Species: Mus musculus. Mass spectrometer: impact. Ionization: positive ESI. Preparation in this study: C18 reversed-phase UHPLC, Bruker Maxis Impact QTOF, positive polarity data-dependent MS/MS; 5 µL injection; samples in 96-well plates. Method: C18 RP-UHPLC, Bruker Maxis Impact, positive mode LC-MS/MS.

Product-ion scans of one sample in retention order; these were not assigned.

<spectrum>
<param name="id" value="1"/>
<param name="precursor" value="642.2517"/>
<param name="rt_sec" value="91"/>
<mass_to_charge>110.070 156.076 157.078 166.061 207.123 235.118 236.122 247.108 253.129 254.130 390.131 456.212 596.247 642.252</mass_to_charge>
<i>0.13 0.68 0.04 0.05 0.08 0.40 0.08 0.09 1.00 0.15 0.06 0.06 0.05 0.75</i>
</spectrum>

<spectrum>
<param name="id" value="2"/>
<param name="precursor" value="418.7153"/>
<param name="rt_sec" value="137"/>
<mass_to_charge>91.055 115.086 119.048 136.074 137.075 147.045 159.110 169.096 171.113 175.115 178.086 187.109 199.108 223.106 227.108 233.090 251.100 259.138 356.194 373.218 374.218</mass_to_charge>
<i>0.04 0.07 0.09 1.00 0.08 0.04 0.13 0.04 0.04 0.10 0.10 0.04 0.07 0.13 0.05 0.06 0.06 0.09 0.09 0.16 0.04</i>
</spectrum>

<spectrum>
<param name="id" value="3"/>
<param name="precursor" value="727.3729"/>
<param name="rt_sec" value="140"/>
<mass_to_charge>172.070 186.123 189.096 214.116 227.099 271.141 288.165 300.129 301.130 313.186 382.172 399.197 427.228 484.252 501.277 502.278 514.260 595.286 612.310 613.314 710.347 727.371</mass_to_charge>
<i>0.11 0.65 0.12 1.00 0.12 0.14 0.14 0.43 0.09 0.54 0.12 0.31 0.22 0.23 0.24 0.09 0.10 0.21 0.46 0.17 0.09 0.23</i>
</spectrum>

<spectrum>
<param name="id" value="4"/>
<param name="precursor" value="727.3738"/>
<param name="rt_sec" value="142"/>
<mass_to_charge>186.122 214.117 215.119 227.100 271.139 283.102 288.164 300.128 313.186 314.187 382.169 399.196 427.230 467.221 484.254 485.248 501.277 578.257 595.276 612.310 613.317 727.372</mass_to_charge>
<i>0.47 1.00 0.11 0.11 0.22 0.09 0.18 0.36 0.34 0.09 0.15 0.16 0.13 0.09 0.22 0.10 0.20 0.09 0.15 0.32 0.14 0.19</i>
</spectrum>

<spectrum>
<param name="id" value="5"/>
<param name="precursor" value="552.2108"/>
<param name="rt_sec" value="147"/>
<mass_to_charge>102.052 129.097 136.074 199.105 217.116 218.120 226.119 380.177</mass_to_charge>
<i>0.04 0.04 0.50 0.06 1.00 0.10 0.05 0.05</i>
</spectrum>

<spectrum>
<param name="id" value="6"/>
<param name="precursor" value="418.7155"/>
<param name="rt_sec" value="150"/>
<mass_to_charge>91.052 119.047 136.074 137.077 158.089 159.088 159.111 169.095 175.116 178.084 187.105 223.104 233.090 259.140 356.190 373.218</mass_to_charge>
<i>0.05 0.11 1.00 0.09 0.05 0.06 0.12 0.04 0.13 0.07 0.05 0.08 0.04 0.05 0.13 0.15</i>
</spectrum>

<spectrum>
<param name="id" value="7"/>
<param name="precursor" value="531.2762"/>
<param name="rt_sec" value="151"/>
<mass_to_charge>72.081 86.096 129.101 147.075 156.101 157.096 171.111 187.141 201.122 202.125 228.133 229.116 230.120 286.138 287.143 357.208 385.207</mass_to_charge>
<i>0.04 0.06 0.23 0.10 0.04 0.22 0.10 0.06 1.00 0.12 0.06 0.71 0.11 0.77 0.09 0.08 0.09</i>
</spectrum>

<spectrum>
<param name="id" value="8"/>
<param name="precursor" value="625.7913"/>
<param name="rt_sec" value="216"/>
<mass_to_charge>477.984 539.999 541.002 622.023 623.026 624.026</mass_to_charge>
<i>0.05 0.11 0.09 0.60 1.00 0.16</i>
</spectrum>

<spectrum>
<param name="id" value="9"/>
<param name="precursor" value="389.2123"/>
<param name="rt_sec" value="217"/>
<mass_to_charge>86.095 130.062 132.077 142.061 158.093 159.088 160.091 170.057 171.060 185.104 187.083 197.126 199.176 213.098 215.134 230.124 241.091</mass_to_charge>
<i>0.13 0.32 0.25 0.05 0.23 1.00 0.12 0.44 0.06 0.08 0.05 0.05 0.04 0.12 0.08 0.08 0.06</i>
</spectrum>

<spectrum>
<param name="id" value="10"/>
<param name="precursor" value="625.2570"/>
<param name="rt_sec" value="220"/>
<mass_to_charge>159.088 477.984 540.001 558.012 622.023 623.026</mass_to_charge>
<i>0.18 0.05 0.12 0.05 1.00 0.24</i>
</spectrum>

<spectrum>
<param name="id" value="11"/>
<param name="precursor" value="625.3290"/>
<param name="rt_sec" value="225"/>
<mass_to_charge>477.983 540.001 558.010 622.023 623.026</mass_to_charge>
<i>0.05 0.12 0.05 1.00 0.26</i>
</spectrum>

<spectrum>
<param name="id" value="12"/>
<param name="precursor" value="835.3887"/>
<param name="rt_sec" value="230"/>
<mass_to_charge>125.067 130.047 130.061 147.073 159.088 171.146 243.102 256.139 284.134 285.137 295.134 313.146 316.124 333.151 334.150 430.201 431.204 570.281 616.279 641.317 724.354 742.360</mass_to_charge>
<i>0.05 0.06 0.06 0.09 0.21 0.07 0.06 0.29 0.48 0.10 0.05 0.08 0.10 0.27 0.06 1.00 0.24 0.06 0.07 0.05 0.09 0.14</i>
</spectrum>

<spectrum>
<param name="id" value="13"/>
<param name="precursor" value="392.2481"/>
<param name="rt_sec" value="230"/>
<mass_to_charge>86.096 120.078 121.079 136.072 233.160 235.111 261.155 279.165</mass_to_charge>
<i>0.11 1.00 0.13 0.14 0.20 0.04 0.05 0.05</i>
</spectrum>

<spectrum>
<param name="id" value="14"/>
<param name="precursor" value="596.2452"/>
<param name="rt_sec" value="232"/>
<mass_to_charge>126.018 199.144 208.059 209.127 213.159 227.137 227.173 319.235 320.240 337.246 338.250 462.259 463.262 464.260 480.269 572.247</mass_to_charge>
<i>0.16 0.05 0.10 0.05 0.05 0.12 0.05 0.14 0.04 0.45 0.14 1.00 0.30 0.07 0.06 0.06</i>
</spectrum>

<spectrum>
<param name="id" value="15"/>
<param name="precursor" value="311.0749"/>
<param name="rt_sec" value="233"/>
<mass_to_charge>92.048 108.042 127.047 141.049 154.057 155.065 156.008 156.072 157.076 173.055 218.018 230.075 245.098 311.073</mass_to_charge>
<i>0.10 0.41 0.04 0.05 0.12 0.10 0.42 1.00 0.09 0.09 0.10 0.06 0.13 0.21</i>
</spectrum>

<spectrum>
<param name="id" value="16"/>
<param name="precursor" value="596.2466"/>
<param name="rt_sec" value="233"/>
<mass_to_charge>126.019 159.113 199.144 208.058 209.127 213.159 227.137 227.174 241.190 319.237 320.239 337.247 338.250 462.259 463.262 464.262 480.268 572.250</mass_to_charge>
<i>0.15 0.04 0.06 0.12 0.05 0.06 0.14 0.05 0.04 0.15 0.05 0.46 0.13 1.00 0.29 0.08 0.08 0.05</i>
</spectrum>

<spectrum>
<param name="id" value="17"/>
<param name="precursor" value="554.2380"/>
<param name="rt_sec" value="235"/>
<mass_to_charge>129.099 500.202 518.218 519.220 520.225 536.227 537.232 538.228 554.238</mass_to_charge>
<i>0.01 0.02 0.12 0.03 0.01 0.30 0.08 0.03 1.00</i>
</spectrum>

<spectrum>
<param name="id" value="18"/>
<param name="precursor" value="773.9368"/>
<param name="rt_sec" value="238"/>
<mass_to_charge>126.019 319.238 337.248 338.251 355.258 462.262 463.265 464.262 480.272 481.275 482.273 498.283</mass_to_charge>
<i>0.28 0.04 0.19 0.05 0.13 0.49 0.15 0.04 1.00 0.32 0.09 0.10</i>
</spectrum>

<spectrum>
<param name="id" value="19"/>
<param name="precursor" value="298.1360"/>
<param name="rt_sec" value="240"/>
<mass_to_charge>95.083 145.096 147.114 159.115 163.966 165.965 171.116 181.976 183.972 185.124 199.986 217.994</mass_to_charge>
<i>0.04 0.05 0.09 0.10 0.93 0.05 0.05 1.00 0.04 0.04 0.47 0.08</i>
</spectrum>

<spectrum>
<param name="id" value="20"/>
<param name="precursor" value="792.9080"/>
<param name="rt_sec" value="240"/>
<mass_to_charge>126.020 199.142 208.060 337.248 338.252 355.259 356.261 462.262 463.265 464.265 480.271 481.276 482.274 498.279 500.208 501.213 502.209 518.219 519.225 536.229 537.231 538.272</mass_to_charge>
<i>0.46 0.06 0.07 0.30 0.08 0.23 0.08 0.70 0.24 0.07 1.00 0.35 0.07 0.07 0.47 0.18 0.06 0.37 0.14 0.32 0.09 0.09</i>
</spectrum>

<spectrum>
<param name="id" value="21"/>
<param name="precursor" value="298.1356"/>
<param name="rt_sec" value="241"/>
<mass_to_charge>143.083 157.099 159.110 163.966 165.963 181.976 183.974 197.124 199.144 199.986 201.983 211.148 213.164 253.192</mass_to_charge>
<i>0.07 0.05 0.06 1.00 0.05 0.92 0.08 0.05 0.05 0.56 0.05 0.06 0.05 0.05</i>
</spectrum>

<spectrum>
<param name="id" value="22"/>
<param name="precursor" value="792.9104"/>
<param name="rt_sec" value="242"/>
<mass_to_charge>126.019 337.247 338.250 355.258 462.262 463.261 464.263 480.271 481.276 482.273 498.282 500.208 501.213 518.220 519.225 520.217 520.266 536.229 537.236 538.231 538.276 661.240</mass_to_charge>
<i>0.48 0.31 0.07 0.29 0.64 0.20 0.09 1.00 0.35 0.09 0.12 0.53 0.18 0.48 0.13 0.06 0.06 0.40 0.09 0.07 0.11 0.10</i>
</spectrum>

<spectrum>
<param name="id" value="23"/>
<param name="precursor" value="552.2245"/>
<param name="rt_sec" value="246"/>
<mass_to_charge>86.094 102.052 110.070 120.078 129.100 226.114 231.121 244.089 253.162 288.199 351.228 355.159 435.268 436.268 469.953 516.203 519.305 534.217 535.214 536.224 549.640 552.224</mass_to_charge>
<i>0.04 0.02 0.02 0.02 0.02 0.02 0.05 0.02 0.02 0.02 0.02 0.01 0.03 0.02 0.02 0.02 0.03 0.07 0.03 0.03 0.02 1.00</i>
</spectrum>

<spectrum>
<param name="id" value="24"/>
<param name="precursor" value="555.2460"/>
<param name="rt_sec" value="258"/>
<mass_to_charge>339.269 464.272 465.290 500.209 502.160 516.185 518.222 519.210 520.231 521.237 536.231 537.237 538.247 538.753 539.241 552.228 553.229 555.246</mass_to_charge>
<i>0.03 0.10 0.02 0.04 0.03 0.03 0.10 0.03 0.04 0.03 0.35 0.10 0.12 0.02 0.03 0.11 0.04 1.00</i>
</spectrum>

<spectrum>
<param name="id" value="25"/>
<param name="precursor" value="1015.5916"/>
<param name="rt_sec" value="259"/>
<mass_to_charge>337.251 462.265 463.268 464.273 480.275 481.279 482.279 498.285 499.289 516.296</mass_to_charge>
<i>0.13 1.00 0.29 0.12 0.44 0.13 0.04 0.22 0.07 0.08</i>
</spectrum>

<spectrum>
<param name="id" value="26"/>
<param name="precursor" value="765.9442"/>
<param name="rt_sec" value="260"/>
<mass_to_charge>319.240 337.249 338.253 462.264 463.267 464.270 480.275 481.280 498.285 499.289</mass_to_charge>
<i>0.06 0.23 0.07 1.00 0.30 0.13 0.26 0.08 0.10 0.04</i>
</spectrum>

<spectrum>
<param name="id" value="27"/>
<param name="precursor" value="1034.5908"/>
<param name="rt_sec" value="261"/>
<mass_to_charge>337.250 462.265 463.268 464.266 480.276 481.279 482.277 498.286 499.289 516.296 1031.587 1032.590</mass_to_charge>
<i>0.11 1.00 0.30 0.08 0.50 0.16 0.04 0.32 0.10 0.11 0.08 0.05</i>
</spectrum>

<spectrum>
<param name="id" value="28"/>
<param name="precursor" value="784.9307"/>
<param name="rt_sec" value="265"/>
<mass_to_charge>148.000 227.141 319.236 337.253 338.256 395.251 413.265 462.265 463.268 464.266 480.276 481.272 484.243 498.285 499.286 502.254 520.262 521.271 538.277 539.281 540.279 554.244</mass_to_charge>
<i>0.05 0.07 0.07 0.18 0.08 0.07 0.12 1.00 0.25 0.08 0.16 0.05 0.10 0.10 0.05 0.15 0.20 0.07 0.57 0.19 0.06 0.13</i>
</spectrum>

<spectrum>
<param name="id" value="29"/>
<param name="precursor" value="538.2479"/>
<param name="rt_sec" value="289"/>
<mass_to_charge>153.017 502.229 503.228 520.238 521.240 522.233 529.242 536.232 538.248</mass_to_charge>
<i>0.01 0.09 0.03 0.21 0.05 0.02 0.01 0.02 1.00</i>
</spectrum>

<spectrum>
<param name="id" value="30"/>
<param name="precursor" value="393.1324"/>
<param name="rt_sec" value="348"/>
<mass_to_charge>149.022 167.033 179.031 180.033 197.038 205.047 287.090 288.092 299.088 347.174</mass_to_charge>
<i>0.08 0.11 1.00 0.11 0.06 0.07 0.30 0.08 0.16 0.05</i>
</spectrum>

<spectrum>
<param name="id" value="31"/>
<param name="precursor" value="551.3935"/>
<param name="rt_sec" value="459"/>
<mass_to_charge>95.085 131.000 149.010 197.117 206.123 243.141 263.234 319.192 320.192 337.203 337.272 338.206 355.214 374.255 374.756 375.257 393.226</mass_to_charge>
<i>0.05 0.28 0.18 0.40 0.20 0.20 0.10 0.28 0.06 0.58 0.07 0.13 0.05 1.00 0.51 0.12 0.06</i>
</spectrum>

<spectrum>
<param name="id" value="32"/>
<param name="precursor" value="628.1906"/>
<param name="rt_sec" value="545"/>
<mass_to_charge>149.044 223.062 224.064 225.039 227.033 266.999 281.048 285.008 286.005 297.082 299.060 300.061 301.055 341.016 355.069 356.070 357.068 359.030 371.098 372.098 429.095 625.035</mass_to_charge>
<i>0.11 0.44 0.09 0.19 0.07 0.08 0.23 0.34 0.07 0.09 0.39 0.07 0.07 0.10 1.00 0.28 0.20 0.18 0.28 0.15 0.06 0.07</i>
</spectrum>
